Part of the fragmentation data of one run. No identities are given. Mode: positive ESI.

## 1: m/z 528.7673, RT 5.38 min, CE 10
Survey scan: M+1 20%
134.1023 : 1, 161.1314 : 1, 203.0525 : 1, 291.0644 : 1, 321.6561 : 1,
347.3203 : 2, 348.0997 : 1, 399.3419 : 1, 401.1233 : 2, 447.3852 : 1,
448.2377 : 2, 449.2064 : 1, 451.9272 : 1, 457.2067 : 1, 457.2190 : 1,
463.2423 : 1, 464.2438 : 1, 484.0835 : 1, 486.2218 : 1, 490.3998 : 1,
495.7454 : 1, 497.8524 : 1, 519.7632 : 2, 520.2535 : 3, 520.2723 : 2,
520.7755 : 2, 524.2945 : 1, 528.7667 : 100

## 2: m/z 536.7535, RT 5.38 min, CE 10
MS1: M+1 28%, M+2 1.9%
70.0714 : 8, 76.9700 : 6, 106.1334 : 6, 115.0348 : 10, 151.0435 : 9,
213.1590 : 9, 246.8410 : 6, 318.1753 : 6, 342.0166 : 6, 375.2093 : 20,
399.1237 : 10, 402.2027 : 6, 418.7826 : 6, 420.3628 : 22, 440.5291 : 6,
509.8729 : 10, 527.8484 : 6, 536.7540 : 100

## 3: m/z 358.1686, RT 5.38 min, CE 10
76.0294 : 38, 109.0416 : 36, 113.0070 : 82, 117.0101 : 38, 157.8963 : 100,
160.9885 : 54, 164.8735 : 38, 166.0884 : 59, 201.0095 : 62, 281.1519 : 41,
301.0103 : 49, 337.0334 : 46, 355.7340 : 38

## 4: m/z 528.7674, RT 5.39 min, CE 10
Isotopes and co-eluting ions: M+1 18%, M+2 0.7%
108.8865 : 1, 119.1601 : 3, 125.0973 : 2, 125.9778 : 2, 147.1158 : 2,
148.8938 : 2, 183.8643 : 1, 199.1454 : 2, 231.0289 : 1, 280.7409 : 3,
393.9588 : 2, 399.4570 : 2, 408.4742 : 2, 413.6629 : 1, 437.1610 : 2,
445.1556 : 1, 453.1193 : 1, 457.2013 : 3, 457.6973 : 1, 460.4198 : 1,
467.1374 : 1, 479.1378 : 2, 519.7592 : 7, 520.2640 : 3, 520.7499 : 1,
520.7647 : 2, 521.9141 : 2, 528.7664 : 100

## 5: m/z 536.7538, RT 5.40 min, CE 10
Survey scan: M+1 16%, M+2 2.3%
77.9379 : 8, 79.9222 : 7, 126.1266 : 9, 150.1906 : 6, 214.9985 : 7,
260.8855 : 12, 284.2239 : 6, 310.0430 : 7, 318.2802 : 7, 331.8025 : 7,
336.1313 : 8, 362.1956 : 19, 401.4646 : 7, 417.3322 : 11, 420.1812 : 8,
444.6605 : 19, 456.8893 : 9, 486.3023 : 11, 495.3182 : 15, 505.4613 : 6,
536.7574 : 100

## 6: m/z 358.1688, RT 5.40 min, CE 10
85.0282 : 43, 94.8848 : 82, 99.9797 : 50, 125.0525 : 44, 156.8907 : 53,
163.0912 : 41, 167.0883 : 41, 183.0812 : 59, 201.0034 : 100, 202.0119 : 44,
212.0378 : 47, 244.0001 : 44, 261.0227 : 50, 318.0868 : 62, 343.1513 : 59

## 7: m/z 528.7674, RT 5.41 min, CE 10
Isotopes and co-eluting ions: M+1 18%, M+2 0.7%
69.0691 : 1, 126.1236 : 1, 163.0396 : 1, 202.9593 : 1, 329.0876 : 1,
334.0830 : 1, 337.8872 : 1, 425.2048 : 1, 438.7342 : 1, 449.5016 : 2,
457.6854 : 1, 458.7027 : 2, 462.0379 : 1, 477.2737 : 1, 479.1291 : 1,
483.5789 : 1, 485.3822 : 1, 485.8302 : 1, 491.5315 : 2, 505.6783 : 1,
507.8531 : 1, 516.2927 : 1, 518.4899 : 2, 519.7108 : 1, 519.7625 : 3,
520.2584 : 1, 521.6106 : 1, 528.7667 : 100

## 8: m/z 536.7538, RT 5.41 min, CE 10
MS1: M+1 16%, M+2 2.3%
70.9506 : 5, 85.9943 : 23, 100.1130 : 6, 119.9057 : 14, 136.8393 : 5,
160.0862 : 9, 187.1664 : 5, 201.0050 : 5, 229.1115 : 5, 247.8922 : 5,
260.0471 : 7, 271.8962 : 5, 288.1279 : 5, 331.9730 : 5, 341.1205 : 9,
348.0989 : 6, 360.8964 : 6, 408.4848 : 6, 441.9592 : 6, 460.0400 : 6,
474.5716 : 24, 482.3754 : 5, 505.4809 : 20, 536.7524 : 100

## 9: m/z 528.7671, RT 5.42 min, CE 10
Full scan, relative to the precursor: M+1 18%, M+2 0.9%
81.0402 : 1, 117.0523 : 1, 121.1010 : 1, 136.0829 : 1, 168.9244 : 1,
212.9393 : 1, 253.1929 : 1, 276.0835 : 1, 309.9261 : 1, 318.0854 : 1,
362.2259 : 1, 362.7043 : 2, 381.2187 : 1, 385.9710 : 1, 403.8728 : 1,
414.8547 : 1, 421.0815 : 2, 438.7335 : 2, 455.4951 : 1, 457.2006 : 2,
458.2086 : 1, 462.1547 : 1, 469.2732 : 1, 483.1607 : 1, 488.8106 : 1,
513.7954 : 1, 519.7614 : 11, 528.7676 : 100

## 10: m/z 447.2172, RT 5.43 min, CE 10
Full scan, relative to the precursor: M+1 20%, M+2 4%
75.9882 : 3, 100.0191 : 3, 124.1171 : 5, 127.8262 : 3, 144.9528 : 4,
161.1313 : 4, 170.9209 : 3, 199.0163 : 3, 207.1668 : 3, 267.0318 : 6,
294.1988 : 6, 295.7866 : 3, 315.1729 : 4, 337.3217 : 3, 367.7630 : 4,
393.9843 : 3, 419.7995 : 10, 420.8736 : 3, 447.2163 : 100

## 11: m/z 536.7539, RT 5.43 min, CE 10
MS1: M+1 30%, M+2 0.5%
78.8921 : 15, 160.9977 : 21, 178.1857 : 16, 178.9509 : 31, 216.9804 : 19,
231.9473 : 13, 240.1246 : 55, 284.8431 : 17, 290.0913 : 14, 327.1346 : 45,
352.0621 : 18, 357.2018 : 42, 364.0333 : 13, 368.7513 : 14, 377.2321 : 40,
450.7035 : 17, 453.7619 : 26, 462.3726 : 17, 464.4144 : 44, 492.7430 : 13,
501.9496 : 30, 520.1854 : 21, 536.7494 : 100

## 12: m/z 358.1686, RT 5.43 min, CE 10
91.0380 : 38, 113.9486 : 43, 127.1099 : 38, 134.0897 : 25, 143.0017 : 24,
146.0304 : 27, 156.0778 : 24, 212.8233 : 32, 219.0181 : 41, 232.8485 : 22,
248.0520 : 63, 268.8467 : 24, 296.3355 : 22, 311.1351 : 25, 319.1387 : 22,
344.6526 : 25, 358.1656 : 100

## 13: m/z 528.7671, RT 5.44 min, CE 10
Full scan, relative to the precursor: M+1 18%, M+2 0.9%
105.0709 : 2, 125.0396 : 3, 154.9590 : 1, 187.1426 : 1, 189.1630 : 1,
205.0349 : 1, 317.0769 : 1, 317.6763 : 1, 318.8968 : 1, 387.2718 : 2,
409.4952 : 1, 430.4753 : 1, 439.2370 : 1, 443.7596 : 5, 454.2449 : 1,
463.2628 : 1, 463.3573 : 1, 467.1227 : 1, 487.3029 : 1, 494.1718 : 1,
505.7356 : 1, 514.9167 : 1, 519.2476 : 1, 519.7606 : 1, 519.7706 : 2,
520.7521 : 1, 520.7627 : 2, 528.7668 : 100

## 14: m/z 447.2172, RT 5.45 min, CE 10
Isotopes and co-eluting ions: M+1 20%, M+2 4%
52.9814 : 8, 68.9613 : 10, 84.1167 : 9, 123.9926 : 9, 188.9650 : 17,
218.0626 : 13, 227.8005 : 13, 242.0483 : 8, 249.7546 : 16, 253.9187 : 27,
262.9707 : 8, 271.0429 : 8, 300.7870 : 10, 320.0686 : 8, 325.9252 : 8,
338.9408 : 11, 347.0935 : 10, 369.1217 : 23, 403.2375 : 9, 430.9378 : 22,
447.2153 : 100

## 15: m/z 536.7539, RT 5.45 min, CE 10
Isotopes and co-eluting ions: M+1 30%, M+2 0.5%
54.0031 : 14, 67.9115 : 6, 121.0270 : 12, 173.1298 : 13, 186.9859 : 6,
189.1603 : 14, 246.9914 : 12, 281.1008 : 10, 309.0341 : 12, 317.1274 : 6,
345.1196 : 8, 377.2268 : 8, 378.1317 : 16, 387.0090 : 6, 407.9103 : 6,
414.3466 : 6, 424.4680 : 7, 435.1081 : 14, 440.8846 : 6, 441.2358 : 6,
443.0928 : 14, 456.7507 : 6, 493.2718 : 7, 497.1602 : 6, 499.9202 : 13,
528.9839 : 6, 536.7520 : 100

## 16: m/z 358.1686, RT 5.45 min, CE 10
73.9503 : 21, 120.0469 : 21, 170.9923 : 24, 173.0227 : 48, 185.8740 : 22,
186.9548 : 31, 192.0645 : 21, 193.8396 : 30, 213.1135 : 31, 221.9394 : 24,
253.8201 : 25, 254.0597 : 100, 256.9835 : 22, 316.2600 : 28, 345.0487 : 43

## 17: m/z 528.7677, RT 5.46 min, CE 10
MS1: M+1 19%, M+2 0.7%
84.0117 : 1, 85.0272 : 1, 159.0470 : 2, 161.1333 : 3, 162.1297 : 1,
171.9711 : 5, 220.1432 : 1, 266.9146 : 1, 340.1121 : 1, 348.8514 : 1,
368.2387 : 1, 385.4634 : 6, 405.0837 : 1, 416.2477 : 2, 416.2928 : 1,
424.9622 : 2, 429.9337 : 1, 430.9876 : 1, 441.7404 : 1, 453.7385 : 1,
458.7143 : 1, 462.7461 : 2, 468.7637 : 2, 490.3592 : 1, 498.2985 : 1,
519.1082 : 1, 519.7621 : 2, 528.7672 : 100

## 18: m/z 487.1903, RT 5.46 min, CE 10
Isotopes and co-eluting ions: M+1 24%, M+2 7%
90.0165 : 7, 100.9534 : 6, 140.9551 : 6, 177.0696 : 12, 185.0203 : 6,
189.2210 : 6, 192.9091 : 9, 231.0130 : 18, 326.1656 : 9, 326.8601 : 70,
346.7781 : 11, 359.2333 : 100, 364.7363 : 7, 383.7018 : 9, 388.0389 : 11,
408.9193 : 6, 442.8185 : 6, 487.1938 : 95

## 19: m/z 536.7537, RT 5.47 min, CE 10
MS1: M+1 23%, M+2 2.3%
76.0755 : 11, 80.0087 : 12, 196.2499 : 13, 215.1791 : 9, 306.0050 : 10,
353.8238 : 19, 357.4084 : 100, 358.2032 : 20, 377.2268 : 16, 378.2343 : 10,
414.9561 : 20, 416.3499 : 13, 435.2949 : 9, 456.7031 : 15, 464.3296 : 9,
480.7997 : 14, 490.8696 : 17, 504.4833 : 10, 524.0168 : 10, 536.7491 : 70

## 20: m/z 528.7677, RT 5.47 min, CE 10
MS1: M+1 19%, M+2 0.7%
126.1261 : 4, 133.0999 : 2, 167.0319 : 4, 255.2052 : 2, 255.2122 : 1,
294.9034 : 1, 329.0846 : 2, 356.0549 : 3, 457.1965 : 4, 457.2067 : 2,
457.7021 : 3, 462.7498 : 1, 464.2521 : 2, 480.4740 : 1, 483.2207 : 2,
491.1610 : 1, 493.6594 : 2, 494.1167 : 1, 508.2460 : 1, 516.3235 : 2,
519.2675 : 1, 519.7505 : 2, 519.7637 : 4, 519.7806 : 3, 520.5416 : 4,
520.7720 : 3, 522.6646 : 1, 528.7658 : 100

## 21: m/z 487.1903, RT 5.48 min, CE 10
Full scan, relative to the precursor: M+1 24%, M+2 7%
118.0759 : 14, 198.1559 : 13, 283.9016 : 13, 321.2549 : 17, 339.1535 : 14,
365.1459 : 22, 372.1041 : 23, 415.8248 : 16, 416.7747 : 36, 447.9022 : 29,
470.1162 : 13, 471.0881 : 14, 487.1898 : 100

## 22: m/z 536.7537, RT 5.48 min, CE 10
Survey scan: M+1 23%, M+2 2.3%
79.9512 : 24, 95.0318 : 22, 140.9616 : 100, 174.1215 : 24, 198.1405 : 81,
218.9780 : 59, 246.0828 : 24, 290.0602 : 59, 317.7933 : 81, 377.2396 : 48,
377.9054 : 30, 416.3773 : 30, 419.6934 : 24, 466.1238 : 24, 470.2607 : 78,
475.4480 : 25, 510.4803 : 22

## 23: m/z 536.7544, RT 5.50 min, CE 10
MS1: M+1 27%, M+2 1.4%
73.0593 : 4, 115.8378 : 100, 115.8825 : 4, 147.1152 : 12, 163.1111 : 16,
180.8438 : 4, 229.9678 : 4, 272.0468 : 5, 281.0503 : 6, 285.2177 : 4,
299.0263 : 6, 317.2188 : 4, 340.3502 : 12, 358.1561 : 6, 359.0177 : 11,
422.9766 : 9, 435.0853 : 5, 444.7477 : 8, 527.7582 : 32, 536.7523 : 52

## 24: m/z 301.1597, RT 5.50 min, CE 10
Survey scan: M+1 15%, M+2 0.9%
72.0959 : 7, 86.9760 : 14, 88.9817 : 6, 128.8726 : 11, 172.1374 : 6,
172.8693 : 19, 216.8621 : 15, 219.0237 : 14, 219.8924 : 8, 255.1507 : 36,
301.1581 : 100

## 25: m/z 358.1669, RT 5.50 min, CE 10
98.0336 : 27, 105.9837 : 27, 108.9162 : 27, 134.9240 : 29, 137.9145 : 31,
144.0901 : 29, 155.0287 : 62, 185.1517 : 29, 189.8313 : 40, 257.2373 : 33,
269.9546 : 100, 318.9403 : 52, 328.2606 : 63, 333.1729 : 29, 346.8119 : 29

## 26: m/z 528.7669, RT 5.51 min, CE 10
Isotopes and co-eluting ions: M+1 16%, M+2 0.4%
161.1344 : 1, 191.0676 : 1, 294.0151 : 2, 308.7728 : 1, 347.0934 : 1,
379.8920 : 1, 391.4333 : 1, 395.0573 : 1, 429.0724 : 1, 448.8683 : 2,
453.2365 : 4, 462.7394 : 2, 463.2424 : 4, 468.7224 : 2, 481.0970 : 1,
510.4227 : 2, 510.4307 : 1, 518.0599 : 2, 518.7548 : 1, 518.9764 : 2,
519.7625 : 5, 520.2450 : 2, 520.2561 : 6, 520.7565 : 2, 520.7753 : 2,
523.4943 : 1, 525.0305 : 1, 528.7672 : 100

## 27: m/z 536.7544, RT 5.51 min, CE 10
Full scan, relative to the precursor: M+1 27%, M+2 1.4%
120.1293 : 17, 126.0112 : 16, 202.7749 : 21, 234.8753 : 16, 239.8383 : 18,
249.1635 : 21, 253.1946 : 29, 267.8543 : 16, 268.2187 : 15, 276.0017 : 30,
298.9121 : 18, 318.7916 : 34, 332.6577 : 16, 339.1311 : 17, 340.1994 : 25,
398.4341 : 17, 416.3507 : 19, 534.4186 : 15, 536.7528 : 100

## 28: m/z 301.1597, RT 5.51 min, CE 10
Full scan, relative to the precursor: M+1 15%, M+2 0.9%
122.9532 : 11, 172.8636 : 10, 218.8635 : 14, 236.0399 : 24, 255.1602 : 36,
277.2398 : 11, 301.1605 : 100

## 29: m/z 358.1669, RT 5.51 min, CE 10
75.8815 : 30, 116.9214 : 25, 145.0739 : 41, 182.9931 : 42, 201.0126 : 80,
204.9818 : 51, 216.0056 : 47, 218.8438 : 39, 242.0545 : 80, 275.8873 : 24,
302.1233 : 100, 308.0710 : 39, 308.6862 : 47, 351.9678 : 27

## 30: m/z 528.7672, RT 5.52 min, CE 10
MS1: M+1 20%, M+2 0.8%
59.0650 : 1, 121.1014 : 2, 128.1661 : 2, 131.0862 : 2, 135.1055 : 2,
145.0634 : 1, 154.8952 : 1, 161.1327 : 1, 162.1328 : 1, 171.1181 : 2,
212.9517 : 1, 218.0657 : 1, 266.0793 : 1, 290.1197 : 2, 317.8555 : 1,
339.7811 : 1, 398.3432 : 1, 401.2766 : 2, 412.4271 : 1, 435.4049 : 2,
457.2086 : 3, 462.7422 : 1, 463.2561 : 3, 471.2637 : 1, 480.1389 : 1,
506.3881 : 2, 525.3709 : 1, 528.7682 : 100

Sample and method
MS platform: Waters SYNAPT G2-S
